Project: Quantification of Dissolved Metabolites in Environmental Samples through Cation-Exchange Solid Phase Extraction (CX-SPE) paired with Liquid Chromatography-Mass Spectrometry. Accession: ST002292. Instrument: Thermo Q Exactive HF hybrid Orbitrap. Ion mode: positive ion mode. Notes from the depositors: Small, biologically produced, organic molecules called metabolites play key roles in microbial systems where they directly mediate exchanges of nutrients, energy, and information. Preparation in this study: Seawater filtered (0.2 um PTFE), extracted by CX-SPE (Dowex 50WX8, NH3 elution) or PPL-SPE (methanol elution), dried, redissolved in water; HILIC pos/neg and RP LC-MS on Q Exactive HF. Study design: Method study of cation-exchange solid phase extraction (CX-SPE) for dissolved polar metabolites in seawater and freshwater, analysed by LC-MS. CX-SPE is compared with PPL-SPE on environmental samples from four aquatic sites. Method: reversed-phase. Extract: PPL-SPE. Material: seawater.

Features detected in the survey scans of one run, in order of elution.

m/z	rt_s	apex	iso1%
99.014	91	7.4e4	-
187.097	91	7.1e4	-
266.102	91	6.2e4	-
205.107	92	1.7e5	-
103.076	92	8.1e4	-
156.138	92	7.1e4	-
235.144	92	7.1e4	-
139.112	92	6.0e4	-
220.133	92	8.5e4	-
195.149	92	7.6e4	-
179.128	92	7.4e4	-
121.101	92	6.3e4	-
223.118	92	3.7e5	-
293.150	92	1.3e5	-
242.102	92	7.3e4	-
377.178	93	1.3e5	-
194.154	93	9.9e4	-
203.091	93	1.1e5	-
395.189	93	8.8e4	-
213.278	93	6.3e4	-
214.905	93	6.1e4	-
308.171	93	1.6e5	-
418.265	93	1.1e5	-
227.092	93	8.5e4	-
430.265	93	7.7e4	-
385.113	93	7.4e4	-
402.176	93	7.3e4	-
310.186	94	1.6e5	-
279.134	94	1.0e5	-
504.302	94	9.2e4	-
210.149	94	6.8e4	-
179.107	94	6.4e4	-
93.070	94	6.4e4	-
218.102	94	6.3e4	-
370.207	94	1.0e5	-
309.108	94	2.1e5	-
184.170	94	1.7e5	-
149.117	94	1.1e5	-
197.117	94	7.5e4	-
141.091	95	3.5e5	-
171.099	95	1.6e5	-
305.171	95	9.0e4	-
214.254	95	7.0e4	-
399.129	95	6.2e4	-
113.096	95	4.0e5	-
346.150	95	9.3e4	-
194.175	95	8.6e4	-
411.270	95	1.8e5	-
360.165	95	8.3e4	-
255.086	95	6.0e4	-
182.154	96	1.2e5	-
245.121	96	9.3e4	-
158.118	96	9.2e4	-
239.139	96	8.7e4	-
282.170	96	7.7e4	-
195.088	96	6.2e4	-
203.977	96	1.2e5	-
190.065	96	1.1e5	-
216.123	96	9.9e4	-
233.121	96	6.5e4	-
248.186	96	6.3e4	-
235.974	96	9.3e4	-
173.071	97	1.3e5	-
205.975	97	1.0e5	-
208.097	97	7.8e4	-
233.976	97	7.7e4	-
136.073	97	2.1e5	-
98.097	97	6.1e4	-
288.144	97	9.2e4	-
376.160	97	7.7e4	-
355.102	97	7.6e4	-
318.155	97	7.5e4	-
185.117	97	7.3e4	-
381.118	97	6.8e4	-
263.139	97	6.1e4	-
214.906	97	6.1e4	-
139.039	97	6.0e4	-
414.233	98	1.9e5	-
110.522	98	1.4e5	-
167.118	98	1.2e5	-
356.134	98	1.1e5	-
431.260	98	9.4e4	-
369.118	98	8.7e4	-
327.174	98	7.9e4	-
168.066	98	7.0e4	-
335.124	98	6.8e4	-
343.139	98	6.4e4	-
321.145	98	6.4e4	-
193.097	98	6.3e4	-
228.232	98	6.2e4	-
325.128	98	6.1e4	-
404.249	98	1.8e5	-
115.089	98	9.2e4	-
111.541	98	7.5e4	-
432.150	98	7.1e4	-
177.112	98	6.4e4	-
161.065	98	4.3e5	-
321.131	98	3.6e5	-
372.129	98	1.3e5	-
159.149	98	1.2e5	-
